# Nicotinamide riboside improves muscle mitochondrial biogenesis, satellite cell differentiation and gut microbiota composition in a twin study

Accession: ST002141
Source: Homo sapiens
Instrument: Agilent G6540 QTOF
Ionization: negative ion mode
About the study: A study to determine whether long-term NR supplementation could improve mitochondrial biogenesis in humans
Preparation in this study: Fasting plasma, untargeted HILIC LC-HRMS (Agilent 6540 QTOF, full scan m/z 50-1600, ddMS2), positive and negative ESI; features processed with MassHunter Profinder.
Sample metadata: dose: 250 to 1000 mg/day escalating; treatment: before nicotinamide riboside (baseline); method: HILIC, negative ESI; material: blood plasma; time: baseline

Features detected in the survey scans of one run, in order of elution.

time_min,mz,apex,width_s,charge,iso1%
7.09,468.998,9.9e2,17,-,-
7.09,262.996,9.9e2,3,-,-
7.10,452.997,1.2e3,18,-,-
7.10,268.985,1.2e3,9,-,-
7.10,248.964,9.4e2,12,-,-
7.10,671.007,9.4e2,4,-,-
7.12,300.997,1.4e3,6,-,-
7.12,773.011,9.5e2,8,-,-
7.13,418.994,1.2e3,24,-,-
7.13,231.934,1.0e3,4,-,-
7.13,230.988,9.6e2,40,-,-
7.13,428.995,9.5e2,9,-,-
7.14,340.999,1.0e3,11,-,-
7.15,324.993,1.2e3,15,-,-
7.15,518.994,1.0e3,17,-,-
7.16,368.992,1.1e3,23,-,-
7.18,384.991,1.3e3,13,-,-
7.18,582.998,1.1e3,28,-,-
7.18,540.996,1.0e3,23,-,-
7.18,460.993,9.8e2,6,-,-
7.19,439.001,1.4e3,5,-,-
7.19,338.994,1.1e3,13,-,-
7.19,563.001,9.8e2,29,-,-
7.20,244.986,1.3e3,7,-,-
7.20,550.996,1.0e3,33,-,-
7.22,360.995,9.8e2,40,-,-
7.22,422.995,9.7e2,18,-,-
7.23,382.997,1.1e3,12,-,-
7.23,416.994,1.1e3,9,-,-
7.23,534.993,9.7e2,9,-,-
7.24,274.993,1.2e3,6,-,-
7.24,378.996,1.1e3,65,-,-
7.24,312.990,1.0e3,13,-,-
7.24,569.004,1.0e3,14,-,-
7.25,522.998,1.1e3,23,-,-
7.25,581.003,1.0e3,20,-,-
7.25,452.992,9.4e2,5,-,-
7.26,318.986,1.2e3,17,-,-
7.26,354.994,1.0e3,28,-,-
7.26,618.998,9.8e2,14,-,-
